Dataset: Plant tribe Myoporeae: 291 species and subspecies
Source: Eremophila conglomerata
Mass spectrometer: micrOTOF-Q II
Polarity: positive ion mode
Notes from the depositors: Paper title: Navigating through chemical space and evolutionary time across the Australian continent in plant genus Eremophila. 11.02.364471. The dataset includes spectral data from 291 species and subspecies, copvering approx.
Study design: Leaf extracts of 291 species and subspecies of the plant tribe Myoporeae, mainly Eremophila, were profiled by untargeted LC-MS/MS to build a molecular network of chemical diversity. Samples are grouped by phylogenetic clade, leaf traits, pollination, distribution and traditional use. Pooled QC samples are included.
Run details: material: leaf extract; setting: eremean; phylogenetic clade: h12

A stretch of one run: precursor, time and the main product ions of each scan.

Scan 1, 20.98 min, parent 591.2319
+++, above 20% of base peak at m/z 339.231.

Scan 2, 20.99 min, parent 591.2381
+++, above 20% of base peak at m/z 211.137, 531.237, 539.395, 579.627.

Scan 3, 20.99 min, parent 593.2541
++, 5-20% at m/z 211.156, 261.185, 346.198, 533.283, 559.358, 561.462.
+++, above 20% of base peak at m/z 591.262, 591.348.

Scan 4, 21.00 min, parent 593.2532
++, 5-20% at m/z 217.191, 347.236, 488.786, 533.241, 565.279.
+++, above 20% of base peak at m/z 591.260.

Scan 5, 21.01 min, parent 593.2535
++, 5-20% at m/z 533.245, 534.243.
+++, above 20% of base peak at m/z 591.259.

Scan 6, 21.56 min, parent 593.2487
+++, above 20% of base peak at m/z 533.253, 534.265.

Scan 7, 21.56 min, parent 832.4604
+, below 5% at m/z 149.119, 189.156, 198.060, 301.236, 512.254, 571.445, 572.455, 830.489.
++, 5-20% at m/z 197.064, 513.266, 515.276, 573.487.
+++, above 20% of base peak at m/z 196.059, 514.271.

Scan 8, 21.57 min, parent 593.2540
+++, above 20% of base peak at m/z 533.249, 534.259, 546.075.

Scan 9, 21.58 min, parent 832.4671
+, below 5% at m/z 301.217, 512.271.
++, 5-20% at m/z 197.060, 513.266, 515.275.
+++, above 20% of base peak at m/z 196.058, 514.278.

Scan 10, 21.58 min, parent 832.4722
++, 5-20% at m/z 197.061, 512.255, 515.287.
+++, above 20% of base peak at m/z 196.059, 514.280.

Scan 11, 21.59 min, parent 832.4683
+, below 5% at m/z 512.238, 513.270, 516.273.
++, 5-20% at m/z 197.064, 515.272.
+++, above 20% of base peak at m/z 196.060, 514.273.

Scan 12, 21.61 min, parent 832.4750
+, below 5% at m/z 512.272.
++, 5-20% at m/z 197.063, 515.276.
+++, above 20% of base peak at m/z 196.060, 514.277.

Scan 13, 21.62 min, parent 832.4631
+, below 5% at m/z 512.263, 516.289.
++, 5-20% at m/z 197.063, 515.274.
+++, above 20% of base peak at m/z 196.059, 514.278.

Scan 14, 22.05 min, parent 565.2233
+++, above 20% of base peak at m/z 159.113, 215.130, 223.138, 493.245.

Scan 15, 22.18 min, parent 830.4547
+, below 5% at m/z 514.388, 516.328.
++, 5-20% at m/z 197.060, 319.226, 513.248, 515.286, 571.457.
+++, above 20% of base peak at m/z 196.060, 512.267, 514.274.

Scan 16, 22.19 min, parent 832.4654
+, below 5% at m/z 189.156, 195.887, 356.858, 516.310, 830.508.
++, 5-20% at m/z 197.063, 512.262, 513.272, 515.289, 587.459.
+++, above 20% of base peak at m/z 196.057, 514.273.

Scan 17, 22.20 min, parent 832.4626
+, below 5% at m/z 516.287.
++, 5-20% at m/z 189.163, 196.128, 197.059, 301.205, 512.269, 513.263, 515.290, 830.479.
+++, above 20% of base peak at m/z 196.059, 514.280.

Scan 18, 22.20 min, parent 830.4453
+, below 5% at m/z 139.078, 197.134, 198.075, 299.198, 301.203, 512.448, 514.565, 515.484, 707.939.
++, 5-20% at m/z 197.061, 513.263, 513.376, 515.287.
+++, above 20% of base peak at m/z 196.061, 512.260, 514.280.

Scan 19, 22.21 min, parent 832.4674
+, below 5% at m/z 198.063, 209.133, 300.193, 319.248, 830.469.
++, 5-20% at m/z 197.066, 512.267, 513.275, 515.283.
+++, above 20% of base peak at m/z 196.060, 514.284.

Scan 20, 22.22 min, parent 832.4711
+, below 5% at m/z 159.146, 191.098, 257.220, 301.216, 513.284, 516.275, 571.488.
++, 5-20% at m/z 197.064, 512.268.
+++, above 20% of base peak at m/z 196.061, 514.284, 515.283.

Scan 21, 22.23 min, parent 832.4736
+, below 5% at m/z 281.237, 319.223, 830.461.
++, 5-20% at m/z 197.062, 512.261, 513.295, 515.278, 516.291.
+++, above 20% of base peak at m/z 196.061, 514.280.

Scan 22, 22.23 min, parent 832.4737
+, below 5% at m/z 196.163, 301.214, 302.228, 319.217, 515.514, 571.467, 742.968, 830.462.
++, 5-20% at m/z 197.063, 512.245, 513.275, 516.276, 573.479.
+++, above 20% of base peak at m/z 196.059, 514.282, 515.275.

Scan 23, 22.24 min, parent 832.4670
+, below 5% at m/z 198.229, 283.203, 317.267, 830.476.
++, 5-20% at m/z 197.061, 301.212, 319.230, 512.249, 515.275, 516.298.
+++, above 20% of base peak at m/z 196.061, 514.276.

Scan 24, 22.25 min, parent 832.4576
+, below 5% at m/z 157.090, 162.162, 163.145, 189.166, 196.149, 203.202, 283.214, 302.231, 512.317, 514.465, 516.288, 573.523.
++, 5-20% at m/z 197.063, 512.253, 513.259.
+++, above 20% of base peak at m/z 196.059, 514.273, 515.279.

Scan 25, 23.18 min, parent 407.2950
+, below 5% at m/z 107.113, 137.058, 162.093.
++, 5-20% at m/z 93.069, 107.088, 121.062, 133.099, 135.117, 161.096, 180.112, 197.120.
+++, above 20% of base peak at m/z 179.107.

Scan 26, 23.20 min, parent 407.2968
+, below 5% at m/z 134.104, 136.122, 137.060, 143.080, 198.125, 229.217.
++, 5-20% at m/z 93.071, 107.087, 121.059, 133.102, 135.114, 180.109, 197.131.
+++, above 20% of base peak at m/z 161.094, 179.105.

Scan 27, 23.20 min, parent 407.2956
+, below 5% at m/z 94.072, 122.067, 134.103, 197.113.
++, 5-20% at m/z 93.070, 107.086, 121.064, 133.100, 135.115, 162.097, 180.108.
+++, above 20% of base peak at m/z 161.096, 179.107.

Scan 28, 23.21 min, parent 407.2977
+, below 5% at m/z 93.074, 101.074, 119.142, 121.060, 138.098, 161.146, 162.090.
++, 5-20% at m/z 91.054, 105.072, 107.083, 133.101, 135.116, 151.112, 161.098, 180.110.
+++, above 20% of base peak at m/z 179.105.

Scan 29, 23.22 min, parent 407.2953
+, below 5% at m/z 91.054, 134.104, 162.098, 229.212.
++, 5-20% at m/z 93.069, 107.083, 121.065, 135.114, 180.106.
+++, above 20% of base peak at m/z 133.101, 161.094, 179.106.

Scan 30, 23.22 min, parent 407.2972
+, below 5% at m/z 105.066, 109.100, 137.057, 137.091, 151.109, 197.113.
++, 5-20% at m/z 93.070, 107.085, 121.062, 133.097, 135.117, 161.095, 180.109.
+++, above 20% of base peak at m/z 179.106.

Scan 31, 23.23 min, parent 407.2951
+, below 5% at m/z 91.055, 108.092, 109.099, 162.096, 197.127.
++, 5-20% at m/z 93.072, 107.082, 121.063, 135.115, 137.058, 161.096, 180.110.
+++, above 20% of base peak at m/z 133.099, 179.105.

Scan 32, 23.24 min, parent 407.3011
+, below 5% at m/z 91.053, 105.067, 122.079, 123.042, 151.114.
++, 5-20% at m/z 93.073, 107.084, 121.063, 162.100, 180.108, 197.118.
+++, above 20% of base peak at m/z 133.099, 135.116, 161.094, 179.106.

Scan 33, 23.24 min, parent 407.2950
+, below 5% at m/z 84.088, 93.071, 105.068, 121.062, 151.110, 181.120, 197.119.
++, 5-20% at m/z 107.086, 133.100, 135.118, 180.108.
+++, above 20% of base peak at m/z 161.093, 179.106.

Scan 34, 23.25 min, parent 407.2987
+, below 5% at m/z 91.055, 95.096, 109.104, 119.087, 136.126, 197.118.
++, 5-20% at m/z 93.072, 107.087, 121.066, 135.114, 137.061, 162.102, 180.111.
+++, above 20% of base peak at m/z 133.100, 161.094, 179.105.

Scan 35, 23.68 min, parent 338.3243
++, 5-20% at m/z 67.052, 79.055, 84.086, 86.059, 93.069, 97.064, 99.071, 99.119, 100.075, 107.086, 109.100, 111.080, 123.118, 125.100, 125.124, 137.131, 139.114, 142.120, 149.134, 153.126, 177.156, 240.228, 303.294, 321.316.
+++, above 20% of base peak at m/z 69.069, 71.084, 81.069, 83.085, 85.101, 95.084, 97.101, 111.115, 114.090, 121.100, 128.107, 135.118.

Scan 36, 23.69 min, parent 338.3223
++, 5-20% at m/z 67.056, 72.043, 72.081, 79.053, 85.061, 99.118, 125.098, 137.130, 139.111, 142.122, 153.131, 163.148, 170.147, 303.307.
+++, above 20% of base peak at m/z 69.070, 71.085, 81.069, 83.086, 85.101, 86.058, 93.069, 95.085, 97.064, 97.100, 100.075, 107.087, 109.101, 111.080, 111.117, 114.092, 121.101, 123.116, 125.134, 128.106, 135.116, 149.131.

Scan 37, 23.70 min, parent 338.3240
++, 5-20% at m/z 67.055, 84.087, 85.064, 86.059, 93.069, 98.105, 107.086, 123.115, 125.096, 125.132, 128.108, 139.114, 142.119, 149.135, 153.127, 156.142, 163.146, 177.163, 198.183, 296.349, 321.320.
+++, above 20% of base peak at m/z 69.070, 71.085, 81.069, 83.084, 85.100, 95.085, 97.063, 97.101, 100.076, 109.100, 111.080, 111.118, 114.092, 121.101, 135.115.

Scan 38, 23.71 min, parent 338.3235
++, 5-20% at m/z 72.044, 79.054, 86.059, 98.103, 107.084, 111.081, 123.117, 125.131, 139.110, 142.123, 149.135, 156.138, 163.147, 170.153, 184.170, 212.195, 303.310, 321.315.
+++, above 20% of base peak at m/z 67.054, 69.070, 71.084, 81.069, 83.085, 85.100, 93.068, 95.085, 97.066, 97.100, 100.076, 109.101, 111.118, 114.091, 121.101, 125.094, 128.108, 135.117.

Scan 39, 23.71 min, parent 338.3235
++, 5-20% at m/z 67.055, 79.053, 83.049, 86.059, 93.068, 98.104, 123.116, 125.096, 125.127, 139.111, 142.121, 149.132, 153.124, 156.138, 163.145, 170.156, 191.178, 198.180, 321.318.
+++, above 20% of base peak at m/z 69.070, 71.085, 81.069, 83.085, 85.100, 95.086, 97.065, 97.100, 100.074, 107.084, 109.101, 111.079, 111.115, 114.091, 121.100, 128.106, 135.115.

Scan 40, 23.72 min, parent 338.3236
++, 5-20% at m/z 67.053, 72.081, 84.085, 86.062, 86.096, 93.071, 98.107, 123.118, 125.095, 125.129, 139.116, 142.125, 149.131, 153.126, 156.134, 163.148, 170.153, 177.164, 321.314.
+++, above 20% of base peak at m/z 69.069, 71.086, 81.069, 83.086, 85.100, 95.085, 97.065, 97.101, 100.075, 107.087, 109.100, 111.082, 111.116, 114.090, 121.100, 128.107, 135.116.
